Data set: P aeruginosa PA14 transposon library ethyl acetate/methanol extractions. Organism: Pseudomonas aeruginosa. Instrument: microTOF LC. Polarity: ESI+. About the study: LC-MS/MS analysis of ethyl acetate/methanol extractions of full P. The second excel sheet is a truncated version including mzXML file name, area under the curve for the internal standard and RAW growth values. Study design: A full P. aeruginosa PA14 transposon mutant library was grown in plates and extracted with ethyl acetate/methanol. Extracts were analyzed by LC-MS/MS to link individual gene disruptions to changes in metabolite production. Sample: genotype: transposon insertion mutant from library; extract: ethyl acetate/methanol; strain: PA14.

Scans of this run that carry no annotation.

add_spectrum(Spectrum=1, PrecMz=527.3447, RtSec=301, peakList={71.0530: 7, 127.0414: 5, 130.0548: 5, 135.0000: 5, 155.1316: 5, 169.0553: 7, 185.0096: 5, 187.0612: 10, 196.9701: 6, 211.1301: 84, 212.1371: 6, 245.0436: 5, 263.1188: 7, 282.1504: 5, 300.2333: 11, 317.1328: 4, 331.1782: 5, 354.1951: 4, 357.1903: 67, 358.1944: 10, 379.2206: 4, 381.0759: 10, 381.2582: 100, 382.2607: 9, 383.2773: 8, 384.2689: 5, 431.2269: 4, 524.2914: 6})

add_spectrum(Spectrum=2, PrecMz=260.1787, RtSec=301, peakList={133.0446: 14, 146.0594: 38, 147.0625: 18, 174.0538: 10, 175.0653: 100, 176.0748: 13, 186.0573: 15, 187.0525: 21, 188.0692: 14, 189.0804: 14, 190.0896: 10, 219.1089: 14, 258.1553: 28})

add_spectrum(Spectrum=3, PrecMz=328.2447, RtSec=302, peakList={93.0697: 7, 107.0490: 7, 145.0444: 6, 146.0559: 12, 154.0696: 9, 158.0667: 5, 159.0712: 36, 160.0730: 15, 162.0537: 14, 172.0773: 54, 175.0523: 8, 176.0778: 10, 184.0827: 6, 186.0990: 6, 188.0697: 10, 196.0791: 5, 198.1128: 6, 210.0805: 7, 212.1085: 7, 214.0810: 5, 216.1002: 6, 224.0996: 9, 226.0791: 7, 228.1350: 7, 256.2642: 8, 305.1262: 6, 310.2274: 6, 326.2473: 100})

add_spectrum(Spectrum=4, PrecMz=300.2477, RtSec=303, peakList={159.0707: 46, 160.0737: 7, 168.0796: 4, 172.0774: 28, 173.0814: 9, 184.0771: 38, 185.0839: 20, 186.0936: 9, 298.2191: 100})

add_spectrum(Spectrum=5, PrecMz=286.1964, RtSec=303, peakList={130.0620: 4, 146.0612: 18, 147.0702: 20, 174.0554: 13, 175.0667: 63, 176.0675: 9, 186.0570: 100, 187.0594: 7, 188.0727: 26, 189.0780: 9, 198.0992: 5, 200.0700: 7, 201.0760: 4, 202.0892: 10})

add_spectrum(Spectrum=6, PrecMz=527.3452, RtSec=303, peakList={140.9818: 5, 143.0021: 4, 184.9922: 5, 187.0582: 5, 209.0931: 4, 211.1320: 70, 212.1314: 7, 263.0801: 5, 268.1219: 4, 329.1282: 4, 337.1553: 5, 357.1913: 52, 358.1921: 7, 381.2624: 100, 382.2683: 30})

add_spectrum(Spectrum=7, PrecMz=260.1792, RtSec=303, peakList={107.0490: 9, 147.0654: 15, 160.1248: 7, 161.0607: 6, 172.0749: 9, 175.0660: 100, 176.0685: 8, 177.0771: 7, 186.0576: 25, 188.0771: 13, 189.0803: 8, 190.0808: 16, 216.1001: 6, 242.1189: 6, 258.1552: 7})

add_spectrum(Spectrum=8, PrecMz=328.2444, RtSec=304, peakList={119.0880: 4, 132.0467: 6, 147.0316: 5, 154.1329: 4, 158.0629: 8, 159.0683: 21, 162.0634: 7, 170.0575: 5, 172.0779: 66, 173.0826: 17, 175.0703: 10, 176.0693: 13, 183.0726: 6, 184.0871: 10, 186.0913: 9, 196.0765: 4, 197.0863: 8, 212.0992: 10, 216.0907: 4, 232.1570: 4, 256.1723: 5, 265.1141: 5, 307.1558: 4, 308.1844: 6, 310.2130: 13, 310.3252: 5, 325.2189: 5, 326.2499: 100})

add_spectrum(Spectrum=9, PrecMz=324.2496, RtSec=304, peakList={79.0564: 14, 89.0378: 17, 94.0685: 15, 97.0654: 15, 146.0286: 17, 155.0760: 15, 159.0763: 45, 170.0658: 18, 172.0793: 100, 173.0812: 59, 177.0517: 15, 180.0496: 18, 182.1097: 14, 183.0676: 13, 184.0744: 78, 185.0793: 32, 186.0970: 39, 187.0961: 17, 190.0379: 20, 198.0907: 90, 199.0978: 48, 200.1088: 19, 210.0989: 15, 212.1085: 16, 214.1013: 17, 226.1318: 17, 295.1880: 15, 318.9514: 18})

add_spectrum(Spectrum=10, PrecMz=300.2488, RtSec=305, peakList={159.0702: 60, 160.0746: 5, 168.0839: 5, 172.0773: 34, 173.0833: 6, 184.0778: 40, 185.0846: 22, 186.0924: 11, 298.2200: 100})

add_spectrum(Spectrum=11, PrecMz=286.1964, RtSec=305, peakList={130.0620: 4, 146.0604: 15, 162.0581: 6, 174.0560: 11, 175.0672: 69, 176.0690: 6, 184.0883: 5, 186.0572: 100, 187.0601: 15, 188.0737: 33, 189.0790: 12, 200.0788: 9, 201.0798: 8, 202.0908: 13})

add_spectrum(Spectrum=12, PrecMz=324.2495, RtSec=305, peakList={146.0594: 10, 153.1295: 13, 155.0759: 9, 159.0703: 100, 160.0751: 20, 161.0859: 12, 172.0779: 97, 173.0819: 53, 177.0432: 15, 180.0652: 12, 182.0564: 12, 184.0807: 45, 185.0875: 47, 186.0890: 33, 193.1688: 9, 197.0914: 12, 198.0918: 47, 199.0923: 37, 200.1033: 14, 202.0384: 9, 202.1380: 9, 210.0896: 14, 211.1106: 14, 212.1084: 19, 224.1091: 9, 254.1461: 14, 256.1656: 13, 322.2267: 11})

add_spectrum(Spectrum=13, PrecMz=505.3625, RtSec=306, peakList={95.0883: 6, 111.1161: 9, 135.1185: 38, 136.1205: 8, 153.1292: 100, 154.1301: 13, 171.1391: 52, 172.1454: 8, 189.1487: 5})

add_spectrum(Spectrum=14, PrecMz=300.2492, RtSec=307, peakList={159.0712: 52, 160.0731: 8, 172.0781: 29, 173.0838: 7, 184.0777: 35, 185.0845: 15, 186.0915: 10, 198.0934: 4, 298.2209: 100})

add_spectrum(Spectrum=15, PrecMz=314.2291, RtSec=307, peakList={110.9749: 4, 132.0411: 7, 146.0603: 30, 158.0605: 7, 159.0684: 100, 160.0746: 11, 162.0574: 25, 168.0848: 6, 172.0774: 17, 173.0845: 5, 174.0581: 13, 175.0630: 60, 176.0702: 16, 184.0763: 20, 185.0842: 13, 187.0576: 5, 188.0742: 43, 189.0753: 9, 198.0932: 27, 200.0786: 6, 202.0900: 7, 214.0882: 5, 226.0847: 5, 227.0930: 8, 263.1146: 7, 268.1687: 6, 298.2161: 17, 312.1997: 30})

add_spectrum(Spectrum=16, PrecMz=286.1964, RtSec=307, peakList={130.0667: 5, 146.0600: 16, 147.0715: 19, 160.0762: 6, 174.0564: 13, 175.0659: 86, 176.0676: 6, 186.0569: 100, 187.0607: 12, 188.0720: 47, 189.0786: 8, 198.0917: 6, 200.0726: 23, 201.0809: 16, 202.0815: 14})

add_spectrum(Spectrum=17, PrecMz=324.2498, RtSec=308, peakList={144.0480: 4, 146.0284: 6, 159.0705: 51, 160.0784: 14, 168.0766: 11, 172.0769: 100, 173.0836: 11, 174.0871: 8, 182.1031: 4, 183.0658: 29, 184.0795: 29, 185.0848: 14, 186.0920: 27, 190.0366: 5, 197.0973: 4, 198.0936: 44, 199.0977: 19, 200.1131: 5, 210.0936: 8, 211.0976: 6, 212.1120: 7, 214.1253: 5, 224.1026: 10, 226.1259: 9, 228.1411: 6, 256.1780: 6, 284.2326: 4, 292.7943: 5})

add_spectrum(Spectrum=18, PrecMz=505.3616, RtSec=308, peakList={111.1136: 6, 135.1199: 26, 136.1212: 5, 153.1292: 100, 154.1322: 10, 171.1387: 62})

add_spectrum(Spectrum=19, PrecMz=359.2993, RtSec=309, peakList={67.0442: 11, 87.0461: 10, 93.0694: 28, 95.0870: 22, 97.0650: 6, 107.0882: 17, 108.0900: 6, 109.1026: 9, 111.0821: 25, 125.1372: 7, 135.1206: 24, 136.1201: 7, 153.1283: 100, 154.1287: 9, 171.1342: 15, 172.1452: 7, 175.1059: 9, 284.2517: 7, 342.2527: 8})

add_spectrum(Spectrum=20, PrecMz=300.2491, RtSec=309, peakList={159.0696: 100, 160.0774: 6, 172.0776: 53, 173.0827: 15, 184.0770: 20, 185.0815: 13, 186.0935: 9, 298.2168: 39})

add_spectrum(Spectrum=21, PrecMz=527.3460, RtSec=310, peakList={169.0485: 7, 177.0087: 4, 187.0549: 8, 203.0174: 6, 209.1201: 4, 211.1320: 66, 229.1421: 5, 281.1226: 5, 282.0745: 5, 329.1503: 7, 349.1617: 6, 357.1902: 77, 381.2628: 100, 382.2635: 17, 521.4913: 4})

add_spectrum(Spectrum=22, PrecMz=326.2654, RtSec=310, peakList={158.0636: 5, 159.0700: 57, 160.0776: 13, 162.0545: 5, 172.0771: 100, 173.0854: 18, 174.0824: 4, 183.0698: 7, 184.0767: 29, 185.0822: 21, 186.0919: 15, 198.0925: 48, 199.0988: 13, 210.0912: 6, 212.1090: 5, 216.1088: 5, 324.2361: 98})

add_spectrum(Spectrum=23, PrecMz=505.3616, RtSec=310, peakList={97.0645: 5, 109.1035: 5, 111.1166: 7, 135.1181: 19, 153.1292: 100, 154.1319: 8, 171.1384: 33})

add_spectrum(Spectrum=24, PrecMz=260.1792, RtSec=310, peakList={120.0843: 48, 144.0324: 32, 146.0627: 34, 147.0661: 29, 162.0495: 32, 175.0705: 100, 177.0636: 39, 186.0615: 71, 188.0856: 60, 241.1571: 33, 258.1504: 47})

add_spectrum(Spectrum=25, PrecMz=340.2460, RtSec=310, peakList={158.0683: 29, 159.0692: 100, 160.0784: 19, 162.0577: 19, 168.0845: 14, 172.0732: 46, 174.0627: 50, 176.0655: 23, 183.0687: 22, 184.0813: 31, 186.0668: 19, 188.0732: 28, 196.0759: 20, 198.0918: 56, 199.0052: 17, 199.0861: 18, 200.1127: 20, 203.0901: 14, 210.0845: 25, 212.1018: 20, 215.1635: 16, 224.1143: 29, 238.1241: 30, 240.1387: 15, 253.1404: 18, 301.2518: 15, 324.2274: 19, 325.3223: 14})

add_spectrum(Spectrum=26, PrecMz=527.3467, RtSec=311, peakList={169.0483: 6, 187.0615: 9, 211.1295: 52, 213.1414: 5, 296.0089: 4, 357.1887: 69, 358.1937: 4, 381.2625: 100, 382.2639: 15})

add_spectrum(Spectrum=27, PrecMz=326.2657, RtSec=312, peakList={158.0661: 5, 159.0690: 33, 160.0792: 8, 168.0845: 6, 172.0782: 51, 173.0812: 29, 176.0686: 4, 183.0705: 7, 184.0785: 20, 185.0820: 9, 186.0851: 9, 196.1561: 4, 198.0904: 20, 199.0979: 8, 200.1058: 8, 212.1103: 12, 214.1192: 5, 216.1029: 4, 224.1128: 5, 225.1098: 4, 284.0905: 4, 303.8127: 4, 310.2209: 7, 324.2344: 100})

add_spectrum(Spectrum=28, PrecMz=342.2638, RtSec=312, peakList={97.0650: 15, 120.0424: 12, 133.0735: 13, 158.0435: 13, 159.0699: 88, 160.0891: 21, 162.0535: 33, 172.0775: 55, 175.0656: 35, 184.0744: 58, 186.0891: 35, 188.0747: 14, 196.0742: 37, 198.0909: 40, 198.9692: 13, 199.1041: 29, 200.1036: 37, 210.0906: 31, 214.0896: 17, 222.0806: 14, 239.1223: 14, 244.1402: 13, 254.1596: 19, 311.2118: 14, 313.2616: 13, 315.9749: 21, 324.2337: 25, 340.2296: 100})

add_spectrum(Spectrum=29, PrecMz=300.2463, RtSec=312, peakList={146.0666: 12, 159.0664: 73, 172.0773: 44, 175.0702: 11, 176.0602: 12, 181.0510: 10, 184.0806: 24, 185.0782: 21, 186.0806: 9, 187.0988: 14, 188.0772: 9, 200.0722: 27, 202.0792: 18, 221.1128: 14, 256.2632: 18, 270.1809: 13, 297.8430: 11, 298.0935: 6, 298.2133: 100, 298.3636: 16})

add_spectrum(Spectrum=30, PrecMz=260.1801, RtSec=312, peakList={120.0424: 10, 146.0603: 44, 147.0618: 12, 162.0531: 6, 175.0659: 100, 176.0856: 8, 177.0680: 15, 180.0661: 11, 186.0708: 8, 188.0754: 34, 201.0695: 14, 258.1681: 13})
